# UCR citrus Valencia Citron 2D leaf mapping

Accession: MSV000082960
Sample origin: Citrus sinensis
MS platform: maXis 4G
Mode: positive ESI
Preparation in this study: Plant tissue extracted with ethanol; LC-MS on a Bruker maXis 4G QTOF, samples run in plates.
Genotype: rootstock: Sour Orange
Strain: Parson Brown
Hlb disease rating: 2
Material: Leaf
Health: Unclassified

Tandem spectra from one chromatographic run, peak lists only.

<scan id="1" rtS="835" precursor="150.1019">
<mz_values>150.1005 134.0647 111.0630 109.0751 108.0821 82.9436 80.9475</mz_values>
<intensity_values>999 83 67 107 71 241 498</intensity_values>
</scan>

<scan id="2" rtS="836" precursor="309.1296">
<mz_values>309.1268 307.2504 307.1017 269.8677 268.7737 268.2988 268.1021 267.1343 266.0902 262.8394 253.1204 252.1020 182.8922 177.0901 164.0883 158.9662 149.9368 140.9048 140.0716 138.9020 90.9726 80.9440</mz_values>
<intensity_values>999 76 67 50 46 71 88 97 67 97 76 76 92 101 88 130 84 164 105 130 113 80</intensity_values>
</scan>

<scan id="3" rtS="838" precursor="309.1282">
<mz_values>309.1310 307.2232 305.0841 273.0240 266.1741 243.9327 242.8493 238.9428 220.0561 175.9563 168.1844 140.9014 107.9631 107.9305 105.9976 90.9766 82.9422 80.9447</mz_values>
<intensity_values>999 116 60 88 139 88 111 51 97 106 102 92 185 83 120 148 83 213</intensity_values>
</scan>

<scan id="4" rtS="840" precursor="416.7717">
<mz_values>415.1880 394.9191 350.7797 319.2260 289.0565 271.9697 251.1390 250.9569 250.8597 248.9654 245.1203 226.9443 222.9727 222.8206 216.9265 213.1496 208.9633 190.8970 158.9345 106.9625 90.9733 80.9467</mz_values>
<intensity_values>62 76 112 112 76 112 62 196 129 152 112 205 112 80 161 143 89 156 120 125 312 999</intensity_values>
</scan>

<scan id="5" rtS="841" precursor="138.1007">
<mz_values>138.1000 120.0573 110.0692 96.0794 81.0662 80.9479</mz_values>
<intensity_values>999 83 110 79 94 212</intensity_values>
</scan>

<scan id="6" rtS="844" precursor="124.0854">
<mz_values>124.0853 83.0582</mz_values>
<intensity_values>999 6</intensity_values>
</scan>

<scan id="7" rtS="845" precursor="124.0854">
<mz_values>124.0853 83.0593</mz_values>
<intensity_values>999 10</intensity_values>
</scan>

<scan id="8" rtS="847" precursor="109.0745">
<mz_values>109.0759 106.0139 97.0087</mz_values>
<intensity_values>999 263 117</intensity_values>
</scan>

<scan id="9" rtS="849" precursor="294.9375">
<mz_values>294.9410 293.2044 293.1636 275.1997 274.9919 269.9696 252.9769 252.0747 248.9485 247.9814 227.2536 226.9508 226.8894 184.8861 167.1759 158.9619 149.8621 117.8618 115.9639 90.9753 90.9504</mz_values>
<intensity_values>64 142 61 71 58 61 102 51 44 105 47 999 37 81 51 979 119 47 71 789 95</intensity_values>
</scan>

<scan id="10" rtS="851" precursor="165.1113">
<mz_values>165.1113 149.0809 147.0886 138.9761 137.0703 125.0789 124.0855 122.0694 119.9664 116.9499 80.9416 78.9447</mz_values>
<intensity_values>999 124 63 55 87 284 171 55 63 58 47 42</intensity_values>
</scan>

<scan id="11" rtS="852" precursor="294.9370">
<mz_values>293.2721 268.1778 254.2566 249.9560 238.1403 226.9493 195.0475 179.1487 176.9770 176.0809 161.0133 158.9618 135.1018 90.9749</mz_values>
<intensity_values>120 124 49 115 146 684 53 80 93 62 111 999 84 568</intensity_values>
</scan>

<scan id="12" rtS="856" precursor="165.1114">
<mz_values>165.1127 149.0848 149.0635 147.0916 137.1015 125.0795 124.0858 123.0922 123.0522 119.9743 117.9758 96.0762 83.0583 80.9505</mz_values>
<intensity_values>999 68 44 71 52 238 397 115 68 55 63 104 101 115</intensity_values>
</scan>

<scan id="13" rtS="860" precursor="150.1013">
<mz_values>150.0993 124.0704 119.0806 111.0193 108.0516 107.9666 82.9438 80.9449</mz_values>
<intensity_values>999 82 82 109 79 49 123 486</intensity_values>
</scan>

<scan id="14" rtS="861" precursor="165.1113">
<mz_values>165.1099 148.0775 126.0859 125.0803 124.0861 123.0916 123.0708 121.0742 119.9781 93.0695 84.0431 83.0597 82.0205</mz_values>
<intensity_values>999 107 81 174 359 85 118 104 104 78 78 266 41</intensity_values>
</scan>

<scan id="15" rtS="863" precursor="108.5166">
<mz_values>108.8999 108.7880 108.5123 108.0785 108.0541</mz_values>
<intensity_values>276 258 396 999 517</intensity_values>
</scan>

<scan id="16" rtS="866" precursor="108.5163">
<mz_values>106.0112 99.8351 99.5085</mz_values>
<intensity_values>807 692 999</intensity_values>
</scan>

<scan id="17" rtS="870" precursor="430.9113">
<mz_values>370.8031 365.0276 364.8476 363.0349 338.9093 327.1881 296.8737 294.9337 292.9382 278.8246 261.1235 260.8913 226.9505 216.9133 205.0493 185.1272 160.0345 158.9628 152.9530 98.9170 90.9750 80.9469</mz_values>
<intensity_values>68 92 68 58 52 63 71 126 63 52 87 113 999 73 55 107 52 275 81 136 451 84</intensity_values>
</scan>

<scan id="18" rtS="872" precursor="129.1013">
<mz_values>129.1008 85.0731</mz_values>
<intensity_values>999 82</intensity_values>
</scan>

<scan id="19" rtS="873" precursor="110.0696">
<mz_values>110.0694 106.0129 97.0099 88.0002</mz_values>
<intensity_values>999 69 73 60</intensity_values>
</scan>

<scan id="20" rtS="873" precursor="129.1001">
<mz_values>129.1010 118.9627 110.0522 87.0911 84.0824</mz_values>
<intensity_values>999 90 110 232 118</intensity_values>
</scan>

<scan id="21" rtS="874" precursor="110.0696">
<mz_values>110.0701 106.0127 98.9433 97.0103 88.0028 78.9966</mz_values>
<intensity_values>999 32 14 69 20 26</intensity_values>
</scan>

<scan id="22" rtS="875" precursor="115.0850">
<mz_values>115.0850 92.9437</mz_values>
<intensity_values>999 97</intensity_values>
</scan>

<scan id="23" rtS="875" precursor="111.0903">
<mz_values>111.0899 109.0155 107.0092 106.0121 100.0157 98.0031 97.0090 94.0705 91.0048 89.0023 88.0004</mz_values>
<intensity_values>999 20 32 131 25 17 113 13 16 18 36</intensity_values>
</scan>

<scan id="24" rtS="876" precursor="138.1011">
<mz_values>138.1006 123.0795 122.0845 122.0600 116.9734 98.0963 97.0699 80.0535</mz_values>
<intensity_values>999 11 21 32 29 22 24 22</intensity_values>
</scan>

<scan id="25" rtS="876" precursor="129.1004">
<mz_values>129.1006 102.0526 88.0903 88.0735 87.0878 84.0441</mz_values>
<intensity_values>999 45 66 104 88 59</intensity_values>
</scan>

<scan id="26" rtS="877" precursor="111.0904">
<mz_values>111.0904 109.0194 107.0069 106.0144 105.0132 99.0072 98.9809 98.0064 97.0087 96.9816 96.8590 93.0505 89.8897 88.0024</mz_values>
<intensity_values>999 38 51 165 13 11 7 96 224 12 12 29 14 66</intensity_values>
</scan>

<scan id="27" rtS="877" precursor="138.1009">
<mz_values>138.1020 127.9597 121.0989 121.0666</mz_values>
<intensity_values>999 37 39 35</intensity_values>
</scan>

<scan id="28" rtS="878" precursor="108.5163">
<mz_values>101.0120 98.0115 97.0094 96.0073 92.9987 87.0044</mz_values>
<intensity_values>97 999 214 122 117 136</intensity_values>
</scan>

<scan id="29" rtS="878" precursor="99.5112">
<mz_values>98.0058 97.0082 89.0015 88.0031 79.0012</mz_values>
<intensity_values>141 999 59 225 69</intensity_values>
</scan>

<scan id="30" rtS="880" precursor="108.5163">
<mz_values>106.0129 105.0139 101.0096 100.0143 99.9443 98.0121 97.0110 96.0081 95.0133 91.0489 88.0029 87.0038 86.0046 82.0103</mz_values>
<intensity_values>117 66 48 37 40 999 93 515 35 49 35 555 38 40</intensity_values>
</scan>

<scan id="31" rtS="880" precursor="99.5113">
<mz_values>98.0063 97.0086 96.0093 88.9989 88.0036 78.9980 74.9361</mz_values>
<intensity_values>111 999 95 39 300 56 34</intensity_values>
</scan>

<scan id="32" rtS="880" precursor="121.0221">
<mz_values>117.9537 115.9603 113.9618 111.9685 111.0273 109.0115 107.0152 106.9378 101.9486 99.9461 98.9369 98.0069 97.0111 96.9311 90.8983 88.0216 88.0030 84.9567 79.0197 74.9279</mz_values>
<intensity_values>202 321 286 297 297 286 428 274 405 262 238 619 309 202 321 999 369 167 416 500</intensity_values>
</scan>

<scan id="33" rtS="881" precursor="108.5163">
<mz_values>106.0158 105.0126 99.9478 99.0114 98.0125 97.9501 97.0070 96.0084 95.0120 88.9874 88.0212 87.0028 82.0142 79.0185 77.9964</mz_values>
<intensity_values>87 142 56 108 701 62 167 861 46 51 52 999 42 46 103</intensity_values>
</scan>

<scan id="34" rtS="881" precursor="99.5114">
<mz_values>98.0078 97.0086 96.0089 88.0270 88.0031 87.0040 78.9986 74.9366</mz_values>
<intensity_values>218 999 235 30 190 381 52 31</intensity_values>
</scan>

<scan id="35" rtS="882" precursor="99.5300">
<mz_values>98.0086 97.0087 96.0091 94.0095 90.9452 90.0187 89.0001 88.0848 88.0242 88.0023 87.0029 79.0193 77.9968</mz_values>
<intensity_values>100 965 999 58 129 71 107 54 101 335 733 112 81</intensity_values>
</scan>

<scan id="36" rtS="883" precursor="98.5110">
<mz_values>97.0061 96.0087 95.1092 89.9126 88.0209 88.0056 87.0037 79.0159 78.0727 77.9997</mz_values>
<intensity_values>91 999 32 57 61 31 895 32 44 67</intensity_values>
</scan>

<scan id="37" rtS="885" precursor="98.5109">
<mz_values>96.0081 95.0083 90.9473 87.0034 86.0056 77.9985</mz_values>
<intensity_values>889 44 57 999 64 105</intensity_values>
</scan>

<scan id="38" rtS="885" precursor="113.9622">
<mz_values>113.9620 108.9564 108.0091 100.9418 99.0046 90.9467</mz_values>
<intensity_values>999 119 31 78 33 427</intensity_values>
</scan>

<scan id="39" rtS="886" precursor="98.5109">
<mz_values>97.0082 96.0080 95.0101 90.9468 88.0217 88.0016 87.0029 86.0051 77.9963 74.9363</mz_values>
<intensity_values>34 999 117 101 37 44 873 86 67 34</intensity_values>
</scan>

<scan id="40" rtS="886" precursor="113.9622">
<mz_values>113.9621 108.9568 108.0139 100.9433 99.0073 90.9466</mz_values>
<intensity_values>999 79 16 51 22 324</intensity_values>
</scan>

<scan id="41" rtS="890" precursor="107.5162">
<mz_values>104.0368 98.0128 97.0022 87.0024 86.0035 84.0053 78.9971</mz_values>
<intensity_values>779 999 372 559 525 305 288</intensity_values>
</scan>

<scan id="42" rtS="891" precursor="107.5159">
<mz_values>105.0140 104.0347 104.0154 97.0065 96.0084 95.0107 88.9043 87.0034 86.0063 85.9837 76.9975</mz_values>
<intensity_values>85 114 118 109 260 563 161 90 999 109 156</intensity_values>
</scan>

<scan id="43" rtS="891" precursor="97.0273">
<mz_values>95.0085 90.9464 87.0034 86.0053</mz_values>
<intensity_values>144 172 999 198</intensity_values>
</scan>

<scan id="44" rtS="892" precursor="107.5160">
<mz_values>105.0140 98.9542 97.9616 95.0101 86.0051 78.9387 77.9968</mz_values>
<intensity_values>269 252 287 964 999 156 287</intensity_values>
</scan>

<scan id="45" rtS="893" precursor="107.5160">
<mz_values>98.5119 97.5141 95.5120 95.0102 88.6417 88.0038 86.0055</mz_values>
<intensity_values>109 999 74 348 54 62 297</intensity_values>
</scan>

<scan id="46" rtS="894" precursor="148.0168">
<mz_values>148.0155 142.0224 141.9595 140.9449 133.9582 132.0016 131.9608 130.0083 129.0290 128.9512 126.9709 124.0185 123.9643 120.9716 117.9185 114.9647 107.9254 100.9446 84.9586 82.9362</mz_values>
<intensity_values>556 104 108 52 80 231 146 424 108 108 94 94 999 104 113 99 90 104 75 118</intensity_values>
</scan>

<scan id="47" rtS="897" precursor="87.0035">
<mz_values>87.0039 85.0062 84.9923 80.4470</mz_values>
<intensity_values>999 89 34 103</intensity_values>
</scan>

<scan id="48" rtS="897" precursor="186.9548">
<mz_values>181.9492 165.9454 163.9393 161.9653 161.9441 154.9620 146.9582 136.9456 135.9453 128.9478 126.9547 125.9613 121.9618 119.9482 117.9779 117.9318 116.9733 114.9710 113.9698 105.9363 100.9403 97.9651</mz_values>
<intensity_values>999 122 281 218 152 130 104 100 229 240 118 174 130 166 211 133 292 455 152 107 100 207</intensity_values>
</scan>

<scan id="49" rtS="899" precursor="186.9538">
<mz_values>184.9689 181.9499 164.9412 163.9380 161.9700 159.9593 154.9590 153.9536 146.9632 145.9297 136.9520 135.9428 128.9505 119.9737 119.9467 118.9416 116.9709 115.9785 114.9689 107.9488 105.9347 97.9663</mz_values>
<intensity_values>91 999 73 598 76 87 79 292 137 134 193 144 249 104 144 193 89 83 183 145 235 89</intensity_values>
</scan>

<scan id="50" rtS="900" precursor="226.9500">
<mz_values>211.0682 204.9669 186.9543 184.9733 183.0772 181.9757 181.9491 179.9569 175.0365 168.0604 163.9379 161.9437 159.0419 153.9538 146.9614 145.9260 131.0449 118.9413 117.9732 114.9709 91.0540 87.0447</mz_values>
<intensity_values>218 546 298 369 134 130 999 134 466 130 516 172 172 147 193 474 277 311 151 382 126 134</intensity_values>
</scan>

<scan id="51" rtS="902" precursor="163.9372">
<mz_values>154.9612 145.9253 143.9981 138.9897 126.9690 120.9810 113.9575 102.9661 84.9581</mz_values>
<intensity_values>74 98 94 94 94 94 94 43 999</intensity_values>
</scan>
